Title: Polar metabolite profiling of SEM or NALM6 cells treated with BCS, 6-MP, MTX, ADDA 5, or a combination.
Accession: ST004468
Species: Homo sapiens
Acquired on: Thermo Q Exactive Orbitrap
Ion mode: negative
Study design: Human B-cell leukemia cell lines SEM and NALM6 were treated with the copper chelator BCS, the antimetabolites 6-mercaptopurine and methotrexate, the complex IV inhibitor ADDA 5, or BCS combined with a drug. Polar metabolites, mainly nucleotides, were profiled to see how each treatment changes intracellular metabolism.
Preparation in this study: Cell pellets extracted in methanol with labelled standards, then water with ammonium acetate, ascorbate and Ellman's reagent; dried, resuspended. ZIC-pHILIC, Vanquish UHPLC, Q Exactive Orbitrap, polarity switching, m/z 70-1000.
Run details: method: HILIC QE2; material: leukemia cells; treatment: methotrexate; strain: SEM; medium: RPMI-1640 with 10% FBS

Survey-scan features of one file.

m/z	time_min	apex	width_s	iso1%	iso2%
377.084	8.95	2.2e5	16	-	-
378.067	8.95	2.0e5	16	-	-
381.084	8.95	1.8e5	16	-	-
124.018	8.95	1.7e5	12	-	-
274.971	8.95	1.7e5	15	-	-
334.078	8.97	2.2e6	16	14	-
271.057	8.97	2.3e5	15	-	-
435.078	8.98	2.5e6	19	18	5
321.081	8.98	5.6e5	18	-	-
419.064	8.98	4.5e5	9	15	-
133.042	8.98	3.6e5	15	-	-
145.062	8.98	3.5e5	6	-	-
377.073	8.98	3.1e5	13	-	-
137.037	8.98	3.1e5	16	-	-
98.025	8.98	2.5e5	26	-	-
320.965	8.98	2.5e5	16	-	-
389.084	8.98	2.3e5	14	-	-
155.994	8.98	2.2e5	25	-	-
381.048	9.00	2.4e5	11	-	-
335.062	9.00	1.5e6	14	-	-
563.949	9.00	8.8e5	20	-	-
169.063	9.00	4.6e5	16	-	-
465.070	9.00	3.5e5	11	16	-
143.109	9.00	3.2e5	24	-	-
144.032	9.00	2.9e5	13	-	-
128.000	9.00	2.8e5	29	-	-
166.055	9.00	2.2e5	26	-	-
135.058	9.00	1.9e5	24	-	-
346.056	9.03	9.5e5	11	10	-
383.986	9.03	6.5e5	13	15	10
76.970	9.03	3.4e5	26	-	-
379.033	9.03	2.7e5	8	-	-
401.057	9.03	2.6e5	12	-	-
407.064	9.03	2.0e5	10	-	-
138.987	9.03	1.8e5	24	-	-
86.025	9.03	1.7e5	24	-	-
409.044	9.05	4.6e5	9	-	-
343.042	9.05	1.3e6	18	15	-
363.038	9.05	5.4e5	13	-	-
168.044	9.05	4.4e5	10	-	-
149.037	9.05	3.0e5	9	-	-
408.060	9.05	2.9e5	9	-	-
155.000	9.05	2.5e5	16	-	-
445.043	9.05	2.2e5	6	-	-
345.027	9.05	2.2e5	9	-	-
405.029	9.05	1.9e5	7	29	40
391.033	9.07	1.0e6	9	18	-
333.027	9.07	2.2e5	9	-	-
89.024	9.08	1.5e6	32	-	-
212.076	9.08	1.0e6	35	13	-
151.052	9.08	5.0e5	13	-	-
157.125	9.08	4.0e5	25	-	-
219.176	9.08	2.4e5	22	-	-
281.471	9.08	1.9e5	6	-	-
662.104	9.10	2.0e6	9	26	10
540.054	9.10	1.5e6	8	21	4
349.059	9.10	1.0e6	7	13	-
317.032	9.10	4.2e5	7	-	-
390.037	9.10	4.0e5	7	-	-
347.043	9.10	3.6e5	7	21	-
199.037	9.10	8.5e5	12	-	-
201.041	9.10	6.7e5	25	-	-
102.020	9.10	5.8e5	26	-	-
303.465	9.10	5.2e5	13	-	-
88.988	9.10	4.9e5	16	-	-
449.075	9.10	4.5e5	7	16	-
276.072	9.10	4.0e5	26	-	-
348.063	9.10	3.2e5	6	-	-
429.048	9.10	2.5e5	6	-	-
109.042	9.10	2.0e5	19	-	-
368.055	9.13	2.5e6	12	-	-
127.053	9.13	1.6e6	18	-	-
86.000	9.13	6.4e5	4	-	-
389.034	9.13	6.1e5	6	-	-
193.025	9.13	5.6e5	7	-	-
201.022	9.13	4.8e5	6	-	-
431.095	9.13	2.0e5	4	-	-
390.998	9.13	1.8e5	9	-	-
479.085	9.13	1.7e5	7	-	-
551.071	9.13	1.7e5	4	-	-
374.042	9.15	2.4e6	34	-	-
838.139	9.15	2.8e6	7	30	-
203.021	9.15	9.5e5	21	-	-
339.057	9.15	6.4e5	15	-	-
126.021	9.15	5.3e5	18	-	-
387.038	9.15	5.1e5	8	-	-
131.000	9.15	4.4e5	10	-	-
126.004	9.15	3.4e5	6	-	-
264.072	9.15	3.4e5	7	-	-
365.036	9.15	2.8e5	9	-	-
421.062	9.15	2.7e5	9	-	-
116.984	9.15	2.7e5	28	-	-
447.078	9.15	2.7e5	4	-	-
535.075	9.15	2.5e5	25	-	-
350.073	9.15	2.3e5	8	-	-
456.025	9.15	1.9e5	12	13	-
333.077	9.15	1.9e5	4	-	-
391.068	9.15	1.8e5	6	-	-
607.939	9.17	1.3e6	20	-	-
379.052	9.17	8.6e5	8	-	-
102.028	9.17	6.4e5	9	-	-
369.003	9.17	4.7e5	7	-	-
363.057	9.17	4.5e5	13	-	-
322.022	9.17	4.2e5	10	-	-
341.072	9.17	2.9e5	4	-	-
335.081	9.17	2.8e5	4	-	-
309.916	9.17	2.6e5	8	-	-
86.001	9.20	1.9e6	7	-	-
217.047	9.20	1.8e6	13	-	-
300.040	9.20	1.2e6	11	-	-
369.057	9.20	6.5e5	10	-	-
393.079	9.20	5.5e5	9	8	-
233.031	9.20	4.1e5	4	-	-
307.988	9.20	3.7e5	7	-	-
290.088	9.20	3.6e5	9	-	-
437.022	9.20	3.5e5	4	-	-
303.036	9.20	3.3e5	4	-	-
266.088	9.20	2.9e5	10	-	-
390.050	9.22	5.0e5	4	-	-
397.111	9.22	3.6e5	4	-	-
375.003	9.25	1.4e6	20	-	-
231.063	9.25	1.3e6	15	3	-
73.029	9.25	1.1e6	18	-	-
176.091	9.25	9.0e5	10	-	-
393.014	9.25	6.9e5	20	-	-
115.038	9.25	5.4e5	7	-	-
609.938	9.25	4.6e5	4	-	-
272.089	9.27	1.1e6	57	-	-
234.992	9.27	6.9e5	16	-	-
317.051	9.27	6.7e5	4	-	-
349.042	9.27	4.8e5	4	-	-
464.103	9.27	4.3e5	4	-	-
417.067	9.27	3.3e5	4	-	-
608.942	9.30	5.1e5	18	-	-
564.954	9.30	3.7e5	4	-	-
431.094	9.30	3.6e5	4	-	-
406.009	9.32	1.5e6	30	-	-
86.000	9.32	2.0e6	7	-	-
131.036	9.32	1.3e6	22	-	-
472.056	9.32	4.8e5	28	-	-
550.060	9.32	4.7e5	4	-	-
570.999	9.32	3.8e5	4	-	-
83.014	9.35	1.8e6	26	-	-
353.993	9.35	1.0e6	13	-	-
549.058	9.35	6.9e5	22	-	-
571.055	9.35	4.7e5	7	-	-
345.047	9.35	3.6e5	4	-	-
94.981	9.37	3.0e6	38	-	-
174.998	9.37	2.5e6	9	-	-
112.989	9.37	1.6e6	28	-	-
157.015	9.37	1.3e6	19	-	-
131.047	9.37	1.3e6	15	-	-
229.977	9.37	9.9e5	31	-	-
231.051	9.37	4.3e5	4	-	-
392.064	9.37	4.1e5	4	-	-
423.078	9.37	4.0e5	6	-	-
376.006	9.37	3.9e5	4	-	-
459.087	9.37	3.8e5	7	9	-
477.070	9.37	3.7e5	4	-	-
88.012	9.39	1.3e6	22	-	-
253.002	9.39	1.1e6	19	-	-
72.993	9.39	5.0e5	10	-	-
348.057	9.39	4.7e5	4	-	-
565.037	9.39	3.0e5	4	-	-
496.094	9.39	3.0e5	4	-	-
175.043	9.42	2.0e6	10	-	-
175.006	9.42	1.9e6	6	-	-
263.077	9.42	4.1e5	4	-	-
505.064	9.42	3.7e5	4	-	-
347.043	9.42	3.7e5	4	-	-
313.037	9.42	3.2e5	6	-	-
445.091	9.42	3.1e5	6	11	-
364.991	9.42	3.1e5	4	-	-
504.084	9.42	3.1e5	4	-	-
135.031	9.44	2.9e6	42	-	-
391.089	9.44	5.5e5	18	-	-
213.982	9.44	5.4e5	42	-	-
432.061	9.44	3.9e5	12	-	-
426.938	9.44	3.5e5	4	-	-
242.068	9.44	3.5e5	4	-	-
535.027	9.44	2.9e5	29	-	-
337.089	9.47	7.8e5	14	-	-
389.013	9.47	7.7e5	20	-	-
115.001	9.47	6.2e5	6	-	-
382.985	9.47	5.9e5	13	-	-
374.054	9.47	4.9e5	19	-	-
572.057	9.47	2.9e5	4	-	-
303.036	9.47	2.8e5	4	-	-
333.068	9.47	2.6e5	45	-	-
447.060	9.47	2.5e5	9	-	-
431.095	9.47	2.4e5	4	-	-
327.047	9.49	1.2e6	15	-	-
190.037	9.49	1.2e6	50	-	-
345.058	9.49	7.0e5	18	-	-
155.000	9.49	7.0e5	9	-	-
351.042	9.49	6.9e5	6	-	-
373.029	9.49	6.9e5	4	7	-
222.044	9.49	4.6e5	4	-	-
468.101	9.49	3.9e5	10	-	-
490.086	9.49	2.8e5	4	-	-
242.177	9.49	2.5e5	4	-	-
379.089	9.51	3.0e5	16	12	-
461.075	9.52	8.2e5	8	9	-
157.015	9.52	7.9e5	12	-	-
291.072	9.52	5.8e5	12	6	18
255.062	9.52	5.0e5	8	-	-
293.051	9.52	4.5e5	13	-	-
254.992	9.52	3.6e5	6	-	-
231.052	9.52	3.6e5	9	-	-
295.067	9.52	3.0e5	15	-	-
349.059	9.52	3.0e5	15	-	-
366.970	9.52	2.4e5	4	-	-
393.067	9.52	2.3e5	4	-	-
319.031	9.52	2.3e5	4	-	-
372.031	9.52	1.9e5	4	-	-
328.051	9.52	1.9e5	13	-	-
403.100	9.52	1.7e5	4	-	-
369.057	9.53	6.2e5	16	-	-
111.010	9.54	2.7e6	54	-	-
381.981	9.54	2.6e6	23	-	-
182.010	9.54	1.7e6	47	-	-
292.068	9.54	1.2e6	15	9	-
392.052	9.54	6.9e5	7	-	-
169.015	9.54	5.6e5	28	-	-
125.026	9.54	4.4e5	25	-	-
262.057	9.54	3.9e5	13	-	-
489.070	9.54	3.8e5	13	-	-
477.070	9.54	3.8e5	6	-	-
153.021	9.54	3.8e5	18	-	-
327.034	9.54	3.7e5	10	-	-
407.013	9.54	3.4e5	7	-	-
229.036	9.54	2.9e5	4	-	-
170.010	9.54	2.9e5	16	-	-
507.081	9.54	2.7e5	4	-	-
229.047	9.54	2.6e5	12	-	-
309.047	9.54	2.1e5	4	-	-
273.092	9.54	2.0e5	4	-	-
551.070	9.54	1.9e5	7	-	-
381.068	9.54	1.8e5	6	-	-
393.049	9.56	2.1e6	12	14	-
321.047	9.56	1.7e6	23	-	-
219.052	9.56	6.4e5	12	-	-
135.058	9.56	5.6e5	10	-	-
389.084	9.56	4.8e5	9	21	-
389.034	9.56	4.2e5	6	-	-
88.988	9.56	4.2e5	57	-	-
249.062	9.56	4.0e5	12	-	-
338.073	9.56	3.7e5	8	7	-
263.041	9.56	3.1e5	10	-	-
139.005	9.56	3.0e5	9	-	-
278.052	9.56	2.7e5	5	-	-
128.000	9.56	2.2e5	10	-	-
338.092	9.56	2.0e5	7	-	-
248.078	9.56	1.9e5	6	-	-
222.044	9.56	1.8e5	4	-	-
405.049	9.56	1.8e5	4	-	-
573.032	9.59	1.1e6	12	22	3
130.016	9.59	4.6e5	38	-	-
259.046	9.59	4.0e5	18	-	-
187.026	9.59	3.7e5	15	-	-
408.060	9.59	3.5e5	12	-	-
390.998	9.59	1.9e5	10	-	-
232.047	9.59	1.8e5	6	-	-
284.268	9.59	1.8e5	28	-	-
344.048	9.59	1.7e5	12	-	-
247.046	9.61	1.5e6	20	11	-
534.123	9.61	1.4e6	13	21	8
78.959	9.61	7.5e5	6	-	-
290.990	9.61	5.8e5	22	-	-
201.022	9.61	5.7e5	9	-	-
317.032	9.61	4.4e5	12	-	-
206.031	9.61	4.1e5	28	-	-
146.019	9.61	3.4e5	66	-	-
383.977	9.61	2.8e5	19	-	-
118.016	9.61	2.8e5	19	-	-
322.050	9.61	2.6e5	16	-	-
109.042	9.61	2.4e5	35	-	-
245.039	9.61	2.3e5	60	-	-
281.051	9.61	2.3e5	6	-	-
162.042	9.61	2.2e5	31	-	-
156.014	9.61	2.2e5	50	-	-
258.985	9.61	2.0e5	4	-	-
248.042	9.61	1.7e5	6	-	-
465.070	9.61	1.7e5	13	-	-
287.041	9.63	4.1e5	12	-	-
550.118	9.64	1.0e6	13	28	-
344.060	9.64	7.7e5	10	-	-
319.078	9.64	5.6e5	13	-	-
358.091	9.64	4.7e5	11	15	-
405.068	9.64	3.8e5	25	20	-
123.010	9.64	2.7e5	15	-	-
410.103	9.64	2.4e5	31	-	-
259.057	9.64	2.2e5	9	-	-
251.041	9.64	2.1e5	21	-	-
233.155	9.64	2.0e5	12	-	-
244.046	9.64	1.8e5	4	-	-
315.081	9.66	3.4e5	9	-	-
323.062	9.66	2.1e6	34	14	-
396.999	9.66	1.6e6	15	16	6
152.061	9.66	1.5e6	12	-	-
104.036	9.66	1.0e6	12	-	-
174.962	9.66	7.1e5	9	-	-
80.965	9.66	6.8e5	236	-	-
74.025	9.66	6.4e5	16	-	-
262.018	9.66	5.0e5	12	-	-
155.000	9.66	3.7e5	9	-	-
134.051	9.66	2.7e5	7	-	-
756.101	9.66	2.6e5	9	-	-
568.130	9.66	2.4e5	15	17	-
381.049	9.66	1.7e5	10	-	-
329.112	9.68	7.3e5	10	-	-
409.099	9.69	1.4e6	34	-	-
169.993	9.69	1.4e6	19	-	-
168.029	9.69	9.7e5	13	-	-
139.024	9.69	5.4e5	13	-	-
374.086	9.69	4.2e5	35	8	-
154.016	9.69	3.9e5	21	-	-
589.026	9.69	3.8e5	13	52	-
580.066	9.69	3.7e5	9	-	-
208.047	9.69	3.4e5	13	-	-
505.144	9.69	3.2e5	8	-	-
256.236	9.69	2.0e5	37	-	-
353.009	9.71	2.9e5	14	25	-
242.080	9.71	2.9e5	13	-	-
337.041	9.71	2.7e5	25	-	-
717.192	9.71	2.6e5	10	-	-
108.043	9.71	2.4e5	10	-	-
893.225	9.71	2.2e5	7	-	-
221.031	9.71	1.8e5	10	-	-
316.068	9.71	1.7e5	19	-	-
78.959	9.74	1.9e6	7	-	-
168.044	9.74	1.6e6	15	-	-
132.032	9.74	1.4e6	4	-	-
214.049	9.74	1.2e6	15	-	-
122.987	9.74	8.6e5	16	-	-
152.013	9.74	3.9e5	15	-	-
909.221	9.74	2.0e5	12	-	-
216.052	9.74	1.9e5	13	-	-
172.026	9.74	1.7e5	28	-	-
175.019	9.76	1.0e6	16	-	-
134.049	9.76	5.3e5	15	-	-
95.962	9.76	3.9e5	16	-	-
88.004	9.76	3.6e5	56	-	-
280.036	9.76	2.7e5	11	-	-
115.078	9.76	2.2e5	97	-	-
190.073	9.76	2.1e5	16	-	-
367.071	9.76	1.9e5	15	-	-
294.083	9.78	8.7e5	16	11	-
112.990	9.78	4.3e5	25	-	-
175.085	9.78	3.9e5	4	-	-
218.068	9.78	2.0e5	10	-	-
165.020	9.78	2.0e5	29	-	-
293.176	9.78	1.9e5	12	-	-
245.063	9.78	1.9e5	12	-	-
130.052	9.81	5.6e5	13	-	-
114.021	9.81	4.9e5	10	-	-
322.078	9.81	2.2e5	38	-	-
96.009	9.81	1.7e5	31	-	-
261.073	9.83	2.8e6	12	10	-
88.040	9.83	5.3e5	12	-	-
160.026	9.83	3.3e5	26	-	-
201.052	9.83	2.0e5	18	-	-
183.031	9.83	1.8e5	20	-	-
156.031	9.83	1.8e5	13	-	-
248.041	9.83	1.7e5	15	-	-
137.042	9.86	1.5e6	12	-	-
339.959	9.86	9.0e5	19	18	-
118.052	9.86	6.5e5	12	-	-
181.063	9.86	2.0e5	18	-	-
123.058	9.86	2.0e5	26	-	-
352.089	9.86	2.0e5	16	-	-
363.057	9.86	1.8e5	15	-	-
135.031	9.88	2.2e6	10	-	-
320.063	9.88	1.8e6	35	19	-
335.062	9.88	8.1e5	17	14	6
261.062	9.88	5.7e5	15	-	-
174.964	9.88	4.4e5	6	-	-
300.049	9.88	3.9e5	13	-	-
263.041	9.88	3.2e5	31	-	-
197.058	9.88	3.0e5	15	-	-
106.997	9.88	2.9e5	38	-	-
144.032	9.88	2.9e5	31	-	-
136.042	9.88	2.7e5	12	-	-
95.980	9.88	2.1e5	22	-	-
124.000	9.91	1.5e6	22	-	-
686.124	9.91	9.0e5	13	24	13
114.021	9.91	5.0e5	13	-	-
508.053	9.91	4.2e5	13	17	-
108.005	9.91	2.6e5	25	-	-
286.050	9.91	2.5e5	9	-	-
197.979	9.91	2.4e5	12	-	-
503.016	9.91	2.3e5	12	-	-
179.047	9.91	2.1e5	18	-	-
307.065	9.93	2.7e6	12	10	2
126.021	9.93	4.0e5	29	-	-
98.025	9.93	3.3e5	196	-	-
327.047	9.93	3.1e5	15	10	-
359.062	9.93	2.6e5	32	-	-
226.084	9.93	2.3e5	9	-	-
352.997	9.93	2.0e5	10	-	-
